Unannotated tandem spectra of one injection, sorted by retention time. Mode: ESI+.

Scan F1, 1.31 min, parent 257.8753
BEGIN PEAKS
[219.9574,0.076],
[212.9616,0.082],
[207.1837,0.082],
[197.9724,0.121],
[196.9613,0.266],
[195.9694,0.066],
[190.0804,0.064],
[179.9484,0.205],
[178.9469,1.000],
[162.9771,0.101],
[159.0479,0.065],
[151.9559,0.071],
[150.9566,0.060],
[135.9570,0.107],
[135.8932,0.070],
[134.9574,0.447],
[125.0982,0.073],
[101.9424,0.061]
END PEAKS

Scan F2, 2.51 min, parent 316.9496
BEGIN PEAKS
[315.2278,0.233],
[315.1665,0.060],
[295.0669,0.053],
[259.9980,0.055],
[257.9708,0.053],
[250.9236,0.051],
[241.9960,0.094],
[240.9888,0.663],
[238.9274,0.066],
[236.9873,0.066],
[216.0095,0.055],
[200.9666,0.059],
[180.9871,0.149],
[163.9771,0.052],
[162.9749,1.000],
[116.9685,0.052],
[95.9728,0.065],
[83.1116,0.052]
END PEAKS

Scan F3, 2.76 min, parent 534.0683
BEGIN PEAKS
[532.2974,0.725],
[532.2562,0.637],
[520.2756,0.317],
[518.2798,0.821],
[516.2660,1.000],
[502.2944,0.675],
[494.2703,0.321],
[492.2651,0.371],
[484.2774,0.291],
[458.0732,0.342],
[431.2274,0.308],
[421.1973,0.354],
[403.1830,0.400],
[374.1772,0.321],
[310.1484,0.308],
[263.0935,0.275],
[231.0866,0.396],
[218.0436,0.325]
END PEAKS

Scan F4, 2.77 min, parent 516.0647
BEGIN PEAKS
[514.2753,0.429],
[514.1641,0.436],
[502.2671,0.416],
[501.2834,0.429],
[500.2733,0.443],
[486.2966,1.000],
[456.9749,0.389],
[406.1943,0.497],
[359.1574,0.463],
[358.8521,0.416],
[357.1727,0.523],
[294.1085,0.383],
[270.1238,0.577],
[256.1036,0.443],
[251.0396,0.429],
[237.1299,0.403],
[234.0760,0.463],
[231.1229,0.403]
END PEAKS

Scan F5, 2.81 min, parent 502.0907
BEGIN PEAKS
[500.3123,1.000],
[488.2750,0.234],
[487.2941,0.332],
[486.2951,0.420],
[470.3037,0.493],
[468.3224,0.221],
[468.2864,0.244],
[393.2043,0.369],
[375.1933,0.266],
[373.2161,0.264],
[356.1981,0.276],
[343.1640,0.261],
[324.1640,0.211],
[315.1739,0.211],
[290.1810,0.209],
[273.1591,0.304],
[234.1309,0.254],
[219.1096,0.226]
END PEAKS

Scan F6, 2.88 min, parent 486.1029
BEGIN PEAKS
[484.3156,1.000],
[484.2832,0.672],
[471.2997,0.318],
[470.3012,0.656],
[470.2678,0.376],
[460.2784,0.466],
[456.2795,0.543],
[384.2339,0.338],
[383.2388,0.749],
[355.2221,0.302],
[353.1817,0.325],
[281.1706,0.309],
[267.1524,0.576],
[246.1328,0.318],
[229.1002,0.302],
[185.0695,0.325],
[175.0873,0.315],
[135.1212,0.315]
END PEAKS

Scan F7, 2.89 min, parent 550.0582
BEGIN PEAKS
[548.2916,1.000],
[548.2526,0.564],
[548.1647,0.300],
[547.3188,0.607],
[534.2828,0.475],
[532.2711,0.841],
[518.2824,0.421],
[516.3054,0.467],
[516.2658,0.385],
[500.2707,0.381],
[422.1956,0.339],
[282.1225,0.288],
[276.0849,0.300],
[263.1101,0.339],
[261.1318,0.288],
[259.0841,0.288],
[212.0933,0.319],
[154.0513,0.327]
END PEAKS

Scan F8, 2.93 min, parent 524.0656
BEGIN PEAKS
[522.2775,1.000],
[521.8433,0.255],
[521.2990,0.670],
[521.2676,0.605],
[511.1830,0.231],
[503.2932,0.303],
[494.2220,0.354],
[492.2458,0.309],
[456.2572,0.252],
[447.2341,0.265],
[416.2720,0.241],
[411.1757,0.224],
[390.1785,0.296],
[379.1154,0.231],
[376.1624,0.333],
[357.1787,0.333],
[256.1393,0.258],
[114.0553,0.265]
END PEAKS

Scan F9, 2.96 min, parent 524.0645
BEGIN PEAKS
[522.2689,1.000],
[521.2927,0.671],
[507.2227,0.329],
[495.2412,0.433],
[494.2333,0.481],
[492.2416,0.585],
[469.2862,0.338],
[411.1874,0.333],
[392.1617,0.371],
[390.2177,0.314],
[358.2571,0.395],
[309.1454,0.324],
[281.1320,0.352],
[269.0961,0.338],
[262.0844,0.462],
[255.0772,0.414],
[252.0867,0.443],
[201.0775,0.367]
END PEAKS

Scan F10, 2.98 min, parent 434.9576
BEGIN PEAKS
[433.2121,0.909],
[432.2436,0.869],
[411.2238,0.858],
[399.1494,0.717],
[375.2151,0.707],
[323.0978,0.828],
[305.1118,0.757],
[286.1038,0.606],
[278.1086,0.606],
[277.0726,0.677],
[272.0946,1.000],
[153.0558,0.889],
[143.0959,0.606],
[136.0433,0.818],
[135.0443,0.808],
[124.0789,0.869],
[122.0435,0.636],
[105.0727,0.848]
END PEAKS

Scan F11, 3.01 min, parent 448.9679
BEGIN PEAKS
[447.2870,0.308],
[447.1671,0.328],
[413.1696,0.395],
[412.2706,0.308],
[408.6810,0.323],
[337.2523,0.344],
[301.1169,0.405],
[279.1350,0.462],
[278.1378,1.000],
[248.0905,0.626],
[173.1334,0.344],
[166.0891,0.364],
[153.0598,0.810],
[137.0626,0.426],
[135.0452,0.898],
[131.0916,0.333],
[126.0940,0.400],
[109.0637,0.308]
END PEAKS

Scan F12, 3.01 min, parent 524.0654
BEGIN PEAKS
[522.2668,0.291],
[521.3278,0.261],
[521.2610,0.369],
[506.2604,0.245],
[495.2479,0.242],
[494.2288,0.366],
[493.2484,0.392],
[492.2451,1.000],
[474.2338,0.402],
[409.1955,0.467],
[394.1716,0.418],
[376.1693,0.369],
[367.1760,0.268],
[348.1254,0.284],
[346.1602,0.248],
[291.1086,0.284],
[265.1312,0.255],
[252.0836,0.255]
END PEAKS

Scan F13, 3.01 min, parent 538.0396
BEGIN PEAKS
[536.2929,0.498],
[536.2395,0.516],
[535.2868,0.749],
[535.1440,0.361],
[508.2381,0.616],
[507.2225,0.310],
[506.2238,1.000],
[454.2141,0.324],
[439.1862,0.292],
[434.1875,0.361],
[424.1702,0.347],
[423.1730,0.872],
[420.1448,0.379],
[406.2219,0.443],
[401.1844,0.365],
[280.1028,0.306],
[252.0856,0.320],
[112.1040,0.301]
END PEAKS

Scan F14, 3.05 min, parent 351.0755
BEGIN PEAKS
[349.1949,0.524],
[328.1144,0.210],
[322.1489,0.234],
[321.1440,0.962],
[290.1066,0.228],
[279.1396,0.200],
[262.0913,0.614],
[261.0865,1.000],
[233.0886,0.221],
[222.0704,0.231],
[213.1406,0.217],
[209.1031,0.324],
[208.0997,0.752],
[202.1244,0.473],
[166.0536,0.417],
[138.0549,0.714],
[136.9780,0.259],
[110.0601,0.355]
END PEAKS

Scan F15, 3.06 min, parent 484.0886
BEGIN PEAKS
[482.2657,0.402],
[470.2690,0.451],
[458.3000,0.378],
[457.2782,0.504],
[456.2841,0.837],
[440.2882,0.561],
[426.2455,0.602],
[399.2665,0.398],
[385.2518,0.386],
[339.2441,0.524],
[316.2041,0.427],
[315.2073,1.000],
[297.2033,0.471],
[285.1611,0.496],
[241.1345,0.402],
[214.1072,0.447],
[213.1016,0.386],
[205.1314,0.370]
END PEAKS

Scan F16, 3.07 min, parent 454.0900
BEGIN PEAKS
[452.1452,0.229],
[451.2686,0.082],
[451.1449,1.000],
[438.2638,0.090],
[437.2610,0.094],
[436.2633,0.099],
[426.2790,0.082],
[421.2620,0.105],
[413.1700,0.173],
[375.1149,0.101],
[326.2318,0.080],
[278.1318,0.229],
[248.0904,0.086],
[235.1278,0.116],
[166.0868,0.234],
[152.1158,0.082],
[135.0449,0.134],
[128.0751,0.092]
END PEAKS

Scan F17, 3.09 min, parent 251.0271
BEGIN PEAKS
[249.1485,0.921],
[249.1158,1.000],
[224.0560,0.596],
[215.0789,0.686],
[203.0534,0.607],
[199.0942,0.641],
[176.0205,0.596],
[171.1197,0.989],
[169.0208,0.584],
[166.0944,0.888],
[155.0903,0.584],
[151.1152,0.641],
[142.0647,0.674],
[139.0213,0.618],
[131.0836,0.584],
[125.0963,0.584],
[116.0103,0.573],
[100.9425,0.573]
END PEAKS

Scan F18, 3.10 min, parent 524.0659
BEGIN PEAKS
[522.3107,0.082],
[521.3204,0.196],
[494.2444,0.120],
[493.2478,0.244],
[492.2446,1.000],
[466.2308,0.085],
[410.1961,0.092],
[409.1955,0.409],
[408.1874,0.082],
[394.1739,0.312],
[393.1728,0.085],
[380.1931,0.078],
[366.1777,0.085],
[365.1823,0.095],
[348.1723,0.087],
[325.1454,0.075],
[309.1213,0.215],
[281.1244,0.108]
END PEAKS

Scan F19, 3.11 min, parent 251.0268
BEGIN PEAKS
[249.1476,1.000],
[243.7278,0.345],
[233.0874,0.292],
[233.0570,0.303],
[219.1528,0.303],
[205.1171,0.303],
[201.0729,0.339],
[200.1568,0.303],
[200.0723,0.393],
[189.1298,0.292],
[187.9793,0.327],
[187.0773,0.405],
[181.0164,0.303],
[165.0264,0.298],
[148.0200,0.315],
[111.0486,0.286],
[107.0833,0.393],
[102.9416,0.363]
END PEAKS

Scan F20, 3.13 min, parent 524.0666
BEGIN PEAKS
[522.2543,0.206],
[521.3188,0.093],
[521.2467,0.084],
[506.2658,0.101],
[493.2511,0.414],
[492.2467,1.000],
[466.2371,0.139],
[437.2267,0.094],
[436.2227,0.111],
[410.2003,0.133],
[409.1968,0.323],
[408.1914,0.137],
[396.1891,0.149],
[395.1785,0.096],
[394.1742,0.249],
[391.1884,0.083],
[380.1923,0.087],
[309.1238,0.183]
END PEAKS

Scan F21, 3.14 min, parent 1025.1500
BEGIN PEAKS
[542.3087,0.059],
[540.2744,0.045],
[527.2799,0.043],
[527.2326,0.030],
[526.2712,0.079],
[525.2763,0.328],
[524.2748,1.000],
[522.2488,0.026],
[520.2234,0.027],
[509.2804,0.048],
[508.2818,0.047],
[506.2584,0.059],
[493.2517,0.061],
[492.2477,0.184],
[410.2027,0.027],
[409.1957,0.066],
[396.1905,0.035],
[297.1912,0.031]
END PEAKS

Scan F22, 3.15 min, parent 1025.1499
BEGIN PEAKS
[542.3183,0.020],
[541.2775,0.022],
[528.3061,0.025],
[526.2748,0.053],
[525.2755,0.383],
[524.2729,1.000],
[522.2628,0.026],
[521.2697,0.019],
[508.2758,0.018],
[508.2390,0.016],
[506.2661,0.020],
[494.2773,0.018],
[493.2473,0.066],
[492.2467,0.256],
[466.2366,0.020],
[410.2015,0.031],
[409.1965,0.071],
[396.1883,0.026]
END PEAKS

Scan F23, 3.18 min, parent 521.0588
BEGIN PEAKS
[519.2921,0.048],
[518.2865,0.076],
[512.2613,0.036],
[506.2608,0.034],
[493.2520,0.117],
[492.2456,1.000],
[483.2383,0.040],
[474.2381,0.052],
[466.2302,0.036],
[436.2207,0.049],
[410.2003,0.045],
[409.1966,0.221],
[408.1881,0.046],
[396.1903,0.072],
[394.1763,0.172],
[378.1750,0.038],
[365.1846,0.043],
[164.1069,0.040]
END PEAKS

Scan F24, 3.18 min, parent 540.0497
BEGIN PEAKS
[538.3562,0.532],
[538.2543,0.560],
[537.2038,0.495],
[509.2528,0.936],
[508.2314,0.799],
[506.2327,0.486],
[499.6519,0.560],
[426.1286,0.661],
[425.1889,1.000],
[413.2092,0.587],
[410.1688,0.642],
[406.2461,0.486],
[344.1925,0.899],
[338.1787,0.551],
[334.1669,0.495],
[298.0644,0.486],
[283.2156,0.872],
[279.0912,0.532]
END PEAKS

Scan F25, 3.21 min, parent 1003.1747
BEGIN PEAKS
[525.2693,0.177],
[524.2685,0.808],
[507.2563,0.132],
[506.2619,0.445],
[503.2939,0.330],
[502.2880,1.000],
[474.3027,0.115],
[468.2881,0.272],
[426.2398,0.194],
[409.1971,0.136],
[373.2418,0.210],
[355.2435,0.166],
[339.2408,0.366],
[337.2245,0.144],
[297.1945,0.210],
[258.1720,0.122],
[205.1377,0.192],
[187.0891,0.114]
END PEAKS

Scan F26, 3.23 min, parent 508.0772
BEGIN PEAKS
[506.2635,1.000],
[505.1968,0.092],
[490.2667,0.122],
[488.2547,0.109],
[476.2510,0.307],
[475.2285,0.100],
[474.2386,0.152],
[473.2399,0.091],
[450.2401,0.103],
[433.2128,0.079],
[405.1817,0.103],
[394.2049,0.098],
[378.1790,0.099],
[377.1842,0.126],
[348.1396,0.095],
[307.1447,0.077],
[249.0970,0.089],
[241.1001,0.100]
END PEAKS

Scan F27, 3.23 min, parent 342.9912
BEGIN PEAKS
[341.1424,1.000],
[301.1406,0.728],
[263.1257,0.676],
[249.1039,0.637],
[246.8382,0.793],
[241.2344,0.637],
[236.1630,0.689],
[234.9992,0.676],
[224.1151,0.741],
[223.1152,0.806],
[219.1323,0.701],
[209.0806,0.701],
[205.1968,0.728],
[205.1227,0.663],
[183.1196,0.701],
[179.1069,0.741],
[166.1069,0.649],
[147.1206,0.649]
END PEAKS

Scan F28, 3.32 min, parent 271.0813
BEGIN PEAKS
[230.1031,0.780],
[224.1276,0.698],
[221.1049,0.739],
[203.1131,0.753],
[203.0762,0.698],
[197.0553,0.726],
[196.0732,0.753],
[195.0997,0.712],
[172.0773,1.000],
[167.0012,0.767],
[163.0260,0.739],
[156.9672,0.698],
[156.0684,0.835],
[154.0611,0.712],
[147.1198,0.739],
[125.1053,0.726],
[117.0738,0.698],
[112.0198,0.753]
END PEAKS

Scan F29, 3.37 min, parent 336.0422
BEGIN PEAKS
[334.2758,0.522],
[334.2175,0.322],
[321.2112,0.263],
[316.1594,0.283],
[304.1352,0.283],
[294.7718,0.263],
[292.2454,0.263],
[265.2603,0.293],
[259.1652,0.268],
[257.9729,0.361],
[256.9654,0.478],
[251.0740,0.288],
[232.1089,0.346],
[229.0638,0.263],
[200.0440,0.263],
[179.9667,0.317],
[152.1204,0.283],
[105.0705,1.000]
END PEAKS

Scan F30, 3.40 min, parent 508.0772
BEGIN PEAKS
[506.2584,1.000],
[491.2679,0.163],
[490.2650,0.302],
[477.2515,0.277],
[476.2498,0.497],
[474.2309,0.127],
[473.2287,0.200],
[462.2303,0.095],
[450.2343,0.112],
[438.2282,0.121],
[406.2087,0.128],
[394.2088,0.108],
[393.2005,0.797],
[392.1894,0.177],
[378.1761,0.323],
[355.1498,0.116],
[339.1198,0.096],
[289.1373,0.095]
END PEAKS

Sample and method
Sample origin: Cyanobacteria
Acquired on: maXis
Preparation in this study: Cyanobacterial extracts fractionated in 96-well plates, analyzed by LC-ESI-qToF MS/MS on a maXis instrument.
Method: LC-ESI-qToF MS/MS, maXis
Data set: Cyanobacteria
